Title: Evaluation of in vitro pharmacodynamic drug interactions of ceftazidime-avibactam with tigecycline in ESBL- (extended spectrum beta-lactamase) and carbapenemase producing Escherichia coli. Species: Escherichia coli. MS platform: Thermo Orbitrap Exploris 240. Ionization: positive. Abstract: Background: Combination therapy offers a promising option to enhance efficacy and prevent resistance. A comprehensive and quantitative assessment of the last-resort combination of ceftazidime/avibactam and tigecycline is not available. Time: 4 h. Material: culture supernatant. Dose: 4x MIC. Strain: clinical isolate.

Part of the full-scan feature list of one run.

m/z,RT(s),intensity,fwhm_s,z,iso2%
645.3807,369,1.8e6,7,1,-
457.2654,369,1.8e6,23,-,-
90.0548,369,7.1e5,11,-,-
74.0599,369,6.5e5,27,-,-
672.3917,369,5.0e5,7,-,-
133.0279,369,4.9e5,9,-,-
352.1865,370,1.2e6,8,1,-
511.3232,370,1.1e6,7,1,-
556.3334,370,1.0e6,9,1,-
728.4176,370,6.7e5,7,-,-
601.3545,370,5.1e5,12,-,-
400.2188,371,2.7e6,12,1,-
444.2533,371,8.7e5,13,-,-
313.1214,371,8.1e5,7,1,-
302.2071,371,5.5e5,15,-,-
438.1747,371,5.0e5,11,-,-
465.2315,372,7.3e5,14,-,-
659.3969,372,5.9e5,7,-,-
231.0974,372,5.7e5,11,-,-
185.1283,373,7.7e5,9,-,-
481.2055,373,6.9e5,10,-,-
308.1237,373,5.1e5,6,-,-
443.2498,373,4.2e6,12,-,-
574.3439,373,2.8e6,17,1,-
229.1181,373,5.4e5,14,-,-
458.2689,373,5.2e5,16,-,-
203.1328,373,4.8e5,9,-,-
157.1334,374,2.3e6,9,1,-
599.3757,374,1.0e6,6,1,-
588.3596,374,8.7e5,7,1,-
412.1842,374,8.0e5,7,-,-
733.4334,374,7.8e5,7,1,-
433.2766,374,4.9e5,6,1,-
209.1283,375,2.2e6,10,1,-
555.2442,375,1.2e6,14,1,-
369.2494,375,9.6e5,9,1,-
683.3712,375,9.2e5,16,1,-
203.1339,375,4.9e5,6,-,-
60.0554,376,1.7e6,4,-,-
508.2874,376,1.0e6,6,-,-
473.2825,376,8.6e5,6,-,-
674.3860,376,7.4e5,7,-,-
227.1519,376,6.0e5,10,-,-
60.0555,377,2.3e6,8,-,-
449.2391,378,5.5e6,12,1,-
487.1947,378,1.1e6,11,1,-
452.1903,378,8.9e5,8,1,-
471.2209,378,8.8e5,12,-,-
456.2084,378,8.7e5,6,-,-
436.2164,378,6.2e5,17,-,-
620.2796,378,4.7e5,8,-,-
414.2345,379,4.0e6,11,1,-
585.3599,379,2.4e6,11,1,-
419.2610,379,1.2e6,9,1,-
429.2705,379,9.9e5,9,1,-
399.2236,379,7.3e5,10,-,-
431.2497,379,6.8e5,8,-,-
296.1794,380,1.6e6,20,-,-
215.1334,380,1.0e6,7,-,-
215.1321,380,9.1e5,10,-,-
145.1083,381,4.9e6,5,1,-
226.1297,381,3.3e6,7,1,-
441.2341,381,2.6e6,20,-,-
200.1029,381,1.2e6,16,-,-
191.1178,381,8.8e5,5,-,-
172.0967,381,8.5e5,8,-,-
462.2343,381,8.4e5,8,1,-
217.1459,381,6.1e5,8,-,-
238.1201,381,5.2e5,5,-,-
120.0806,382,4.9e6,30,-,-
320.1714,382,4.3e6,7,1,-
243.1337,382,3.8e6,14,1,-
491.2498,382,3.8e6,7,1,-
719.4174,382,3.6e6,5,1,-
582.3240,382,2.8e6,9,1,-
130.0497,382,1.8e6,10,-,-
638.3387,382,1.1e6,7,1,-
741.3994,382,1.0e6,6,1,-
174.1123,382,9.9e5,15,-,-
157.0970,382,9.3e5,8,-,-
757.3731,382,7.5e5,5,1,-
102.0548,382,7.3e5,16,-,-
217.1427,382,6.0e5,11,-,-
645.4170,382,5.5e5,7,1,-
361.2099,382,5.0e5,7,-,-
382.1945,383,4.2e6,7,1,-
444.2448,383,1.0e6,9,1,-
472.2761,383,1.0e6,7,-,-
212.0375,383,8.5e5,7,-,-
380.1927,384,2.2e6,8,1,-
195.0875,384,1.2e6,9,-,-
215.1442,384,7.5e5,16,-,-
97.0759,384,6.1e5,15,-,-
442.2376,384,5.7e5,21,-,-
316.2227,384,4.9e5,50,-,-
281.1494,385,3.2e6,7,1,-
74.0599,385,2.3e6,7,-,-
126.0773,385,1.4e6,8,-,-
234.1465,385,1.4e6,10,1,-
288.1916,385,1.0e6,14,1,-
592.3547,385,7.1e5,6,1,-
169.1334,385,5.6e5,12,-,-
109.0507,385,4.8e5,7,-,-
271.1053,386,1.2e6,8,-,-
74.0586,386,5.7e5,11,-,-
255.1313,386,2.7e6,9,1,-
233.1430,386,1.4e6,6,-,-
366.2022,386,8.1e5,7,1,-
397.2555,386,6.4e5,14,-,-
554.3178,386,5.2e5,14,-,-
392.1848,387,5.6e6,7,1,-
488.2532,388,5.8e5,18,-,-
187.1440,389,5.1e6,12,1,-
74.0599,389,1.8e6,7,-,-
233.1432,389,1.0e6,6,-,-
346.1971,389,9.7e5,12,-,-
556.3333,389,7.1e5,11,-,-
456.2448,390,1.7e6,7,1,-
195.0875,390,1.7e6,14,1,-
419.2498,390,7.8e5,8,1,-
415.2550,390,5.6e5,15,1,-
521.2712,391,1.6e6,6,1,-
313.1215,391,8.7e5,6,-,-
387.2599,391,6.3e5,6,-,-
101.0595,392,3.9e6,3,-,-
376.1862,392,2.6e6,7,1,-
462.2320,392,8.9e5,9,1,-
478.2059,392,6.5e5,10,1,-
148.0967,393,1.1e6,18,-,-
74.0599,393,8.5e5,11,-,-
416.1789,393,7.9e5,6,-,-
598.3186,393,7.9e5,10,1,-
214.1549,393,7.8e5,10,-,-
432.1529,393,7.8e5,6,-,-
199.1076,393,6.8e5,13,-,-
301.1756,393,4.9e5,9,-,-
175.1076,394,6.3e5,9,-,-
331.1973,395,3.6e6,7,1,-
412.1824,395,1.7e6,6,1,-
455.2497,395,1.3e6,7,1,-
353.1791,395,9.2e5,7,-,-
118.1033,395,8.5e5,5,-,-
369.1533,395,8.0e5,8,-,-
545.3286,395,5.1e5,10,-,-
448.2763,396,2.1e6,5,1,-
245.1607,396,1.8e6,6,-,-
529.2613,396,1.0e6,6,1,-
118.0683,396,9.3e5,4,-,-
118.0814,396,7.8e5,9,-,-
241.1545,396,7.3e5,33,-,-
366.2132,396,5.9e5,35,-,-
529.2975,397,3.2e6,7,1,-
421.2655,397,1.5e6,6,1,-
119.0831,397,1.4e6,11,-,-
173.1283,397,9.4e5,27,-,-
118.0910,397,8.8e5,9,-,-
82.0650,397,5.5e5,6,-,-
551.2793,397,5.0e5,6,-,-
403.2549,397,5.0e5,7,1,-
435.2812,397,5.0e5,6,-,-
291.0847,397,4.7e5,5,-,-
115.0865,398,4.3e6,8,-,-
83.0490,398,1.5e6,6,-,-
607.3655,398,6.0e5,6,-,-
646.3761,398,4.8e5,6,-,-
326.1683,398,2.9e6,6,1,-
342.1424,398,2.7e6,6,1,-
518.3180,398,1.2e6,9,1,-
405.1558,398,1.2e6,6,-,-
287.1793,398,1.0e6,7,-,-
401.2029,398,6.8e5,9,-,-
460.2765,398,6.2e5,6,-,-
477.2914,398,5.4e5,6,-,-
500.3074,398,5.1e5,14,-,-
456.2814,398,5.0e5,17,-,-
653.3618,398,4.8e5,6,-,-
589.3547,398,4.7e5,8,-,-
619.3657,398,4.7e5,6,1,-
318.2021,399,4.5e6,11,1,-
300.2028,399,3.8e6,8,1,-
553.3339,399,2.1e6,18,1,-
661.3758,399,1.7e6,4,-,-
338.1684,399,1.1e6,9,-,-
156.0766,399,1.1e6,8,-,-
380.1791,399,1.0e6,6,-,-
313.1327,399,1.0e6,8,-,-
354.1425,399,8.7e5,9,-,-
308.1578,399,8.5e5,7,-,-
245.1495,399,8.4e5,16,-,-
324.1318,399,8.1e5,6,-,-
396.1529,399,7.4e5,5,-,-
643.3651,399,6.6e5,5,-,-
516.3023,399,6.4e5,7,-,-
445.2654,399,6.3e5,5,-,-
466.3022,399,6.2e5,7,-,-
629.3477,399,5.2e5,4,-,-
673.3756,399,5.2e5,6,-,-
721.3869,399,4.9e5,14,-,-
403.1399,399,4.9e5,7,-,-
600.3340,400,9.3e5,10,-,-
346.1971,400,8.0e5,6,-,-
245.1243,400,7.3e5,20,-,-
523.2758,400,6.4e5,6,-,-
530.3178,400,6.3e5,7,-,-
715.3865,400,5.1e5,4,-,-
84.0806,400,4.8e5,19,-,-
123.1029,401,3.2e6,13,-,-
76.0941,401,2.9e6,12,-,-
383.2399,401,1.1e6,8,-,-
429.2705,401,1.1e6,6,1,-
475.2218,401,9.9e5,6,-,-
401.1241,401,5.5e5,6,-,-
405.2242,401,5.4e5,6,-,-
316.1975,401,4.7e5,10,-,-
118.0895,402,1.8e6,5,-,-
683.3718,402,1.0e6,9,-,-
116.0524,402,6.5e5,4,-,-
717.3161,402,5.2e5,6,-,-
198.1236,403,4.3e6,10,1,-
344.1450,403,4.2e6,6,1,-
305.1130,403,1.3e6,6,-,-
257.1495,403,9.1e5,60,-,-
366.1270,403,8.9e5,6,-,-
382.1009,403,6.5e5,6,-,-
484.2873,404,2.9e6,6,1,-
459.2082,404,2.4e6,5,1,-
178.0861,404,1.5e6,7,-,-
312.1665,404,9.4e5,9,-,-
483.1695,404,7.3e5,5,-,-
514.1352,404,6.0e5,5,-,-
181.0971,406,1.4e6,11,-,-
282.1422,407,8.6e5,5,-,-
431.2497,407,8.6e5,6,-,-
375.2235,407,7.2e5,6,-,-
260.1603,408,3.5e6,6,1,-
116.0867,408,2.7e6,6,-,-
535.2271,408,1.6e6,6,1,-
116.0370,408,1.0e6,9,-,-
292.1653,409,5.7e6,8,1,-
228.1453,409,4.8e6,6,1,-
200.1141,409,2.9e6,6,-,-
399.1084,409,1.6e6,7,-,-
514.1714,409,1.6e6,7,1,-
171.1127,409,1.3e6,9,-,-
461.2602,410,4.9e6,6,1,-
274.1759,410,4.7e6,5,1,-
519.2532,410,3.2e6,7,1,-
330.2021,410,2.9e6,5,-,-
376.1898,410,1.2e6,7,-,-
199.1440,410,1.0e6,5,-,-
68.0493,410,7.5e5,15,-,-
131.0814,410,6.4e5,8,-,-
339.1660,410,5.5e5,10,-,-
483.2420,410,4.8e5,5,-,-
211.1053,410,4.8e5,11,-,-
440.2134,410,4.7e5,6,-,-
286.2122,411,4.3e6,7,-,-
365.1792,411,3.0e6,8,-,-
381.1532,411,1.2e6,7,-,-
633.3813,411,1.0e6,5,-,-
296.1579,411,9.5e5,6,-,-
570.3241,411,8.5e5,8,-,-
223.1076,411,8.1e5,7,-,-
417.2340,411,6.8e5,8,-,-
651.3702,411,6.5e5,5,-,-
568.3083,411,5.7e5,10,-,-
398.1684,411,4.3e6,7,1,-
116.0785,411,1.5e6,6,-,-
182.0810,411,9.8e5,7,-,-
555.3130,411,8.3e5,13,-,-
573.3315,411,6.7e5,7,-,-
645.4166,411,6.3e5,6,-,-
724.3838,411,6.2e5,5,-,-
574.3444,411,4.8e5,4,-,-
116.0534,412,4.1e6,12,1,-
561.2911,412,4.8e5,4,-,-
640.3542,413,5.0e6,6,1,-
213.1596,413,4.3e6,6,1,-
741.3992,413,4.3e6,6,1,-
116.0743,413,3.0e6,16,-,-
702.4023,413,3.0e6,6,1,-
116.0755,413,2.6e6,8,-,-
116.0761,413,2.0e6,8,-,-
185.1647,413,2.0e6,6,-,-
70.0667,413,1.3e6,6,-,-
783.4117,413,1.0e6,5,-,-
361.2091,413,7.9e5,7,-,-
72.0795,413,7.3e5,6,-,-
148.0603,413,6.7e5,6,-,-
412.1898,413,6.4e5,5,-,-
318.1445,414,5.2e6,10,1,-
117.0674,414,4.5e6,15,-,-
572.3281,414,2.9e6,6,-,-
475.2759,414,1.3e6,6,-,-
228.4163,414,1.2e6,19,-,-
74.0784,414,1.0e6,14,-,-
746.4283,414,1.0e6,4,-,-
677.3496,414,8.1e5,6,-,-
675.3909,414,7.3e5,5,-,-
631.3651,414,5.8e5,14,-,-
493.2649,414,5.4e5,7,-,-
458.1918,415,3.4e6,5,1,-
143.1177,415,3.1e6,11,-,-
700.3861,415,1.6e6,7,-,-
71.0620,415,8.2e5,15,-,-
517.2972,415,7.3e5,6,-,-
412.2187,415,5.1e5,13,-,-
739.3842,416,1.3e6,4,1,-
228.4179,416,1.0e6,7,-,-
715.3861,417,5.3e6,4,1,-
380.1789,417,4.5e6,6,1,-
396.1528,417,1.8e6,5,-,-
570.3123,417,1.7e6,4,1,-
744.4123,417,1.3e6,5,1,-
271.1287,417,1.1e6,5,-,-
515.2821,417,1.1e6,6,-,-
737.3680,417,1.1e6,4,-,-
359.1939,417,7.3e5,5,-,-
629.3491,417,6.3e5,4,-,-
400.2551,417,4.9e5,6,-,-
346.1970,418,2.2e6,6,-,-
388.2270,418,1.5e6,15,-,-
240.1341,418,1.4e6,11,-,-
195.0875,418,1.3e6,19,-,-
503.2708,418,8.4e5,5,-,-
304.1323,418,5.8e5,7,-,-
272.1603,419,5.1e6,6,1,-
116.0881,420,1.6e6,6,-,-
366.1769,420,1.6e6,8,1,25
275.1236,420,1.5e6,5,-,-
442.1969,420,1.5e6,6,1,-
451.2185,420,1.1e6,5,-,-
513.2373,421,7.3e5,8,-,-
469.2040,421,5.1e5,11,-,-
237.0868,422,5.7e6,11,1,-
71.0683,423,2.2e6,7,-,-
495.2446,423,2.1e6,6,1,-
402.2134,423,1.7e6,6,1,-
177.1021,423,7.8e5,6,-,-
146.0600,423,7.0e5,10,-,-
301.1191,423,5.4e5,5,-,-
187.1076,423,2.9e6,22,-,-
281.1605,423,2.4e6,8,1,-
400.2188,423,1.4e6,8,1,-
491.2531,423,8.2e5,6,-,-
425.1794,423,7.0e5,13,-,-
347.1712,423,5.3e5,7,-,-
378.1692,424,2.6e6,5,1,-
409.2055,424,2.0e6,13,1,-
599.3390,424,1.5e6,12,1,-
507.2444,424,1.4e6,19,1,-
217.1181,424,1.2e6,30,1,-
509.2602,424,1.1e6,5,1,-
246.1446,424,1.1e6,6,-,-
267.1338,424,1.0e6,8,-,-
229.1426,424,5.2e5,7,-,-
317.1816,425,5.4e5,7,-,-
374.1919,425,4.9e5,7,-,-
382.1970,426,2.7e6,7,1,-
302.1820,427,9.0e5,6,-,-
417.1800,427,8.4e5,5,-,-
339.1660,427,5.6e5,6,-,-
459.2555,427,4.9e5,6,-,-
221.0953,428,3.0e6,6,1,6
470.2607,428,1.0e6,5,1,-
566.2925,428,9.6e5,7,1,-
174.1123,428,6.2e5,17,-,-
310.1759,428,5.7e5,17,-,-
353.1819,428,5.5e5,6,-,-
334.1970,428,5.4e5,5,-,-
571.3442,428,5.3e5,5,-,-
272.1967,429,5.5e6,6,1,-
399.2347,429,4.6e6,10,1,5
371.2286,429,1.2e6,6,-,-
230.0922,429,9.2e5,14,-,-
477.2371,429,8.2e5,12,1,-
256.1654,429,4.7e5,36,-,-
513.2814,430,3.4e6,10,1,-
496.2873,430,1.6e6,10,1,-
463.2159,430,1.4e6,11,1,-
358.1606,431,1.4e6,6,1,-
120.0653,431,1.2e6,67,-,-
321.1684,431,1.1e6,6,-,-
71.0684,431,1.0e6,19,1,-
313.1215,431,8.5e5,7,1,-
356.1451,431,6.6e5,7,1,-
143.1177,432,1.6e6,10,-,-
523.2391,433,1.3e6,6,1,-
301.1153,433,9.0e5,6,-,-
219.1263,433,8.7e5,4,-,-
557.2597,434,4.5e6,6,1,-
70.0638,434,3.5e6,6,-,-
280.1310,434,1.9e6,4,-,-
220.1308,434,7.5e5,10,-,-
69.7839,434,7.2e5,6,-,-
60.0433,435,5.5e5,9,-,-
622.3072,435,4.9e5,7,-,-
665.3492,435,4.8e5,7,-,-
115.0864,435,8.6e5,47,-,-
568.2968,435,8.5e5,6,-,-
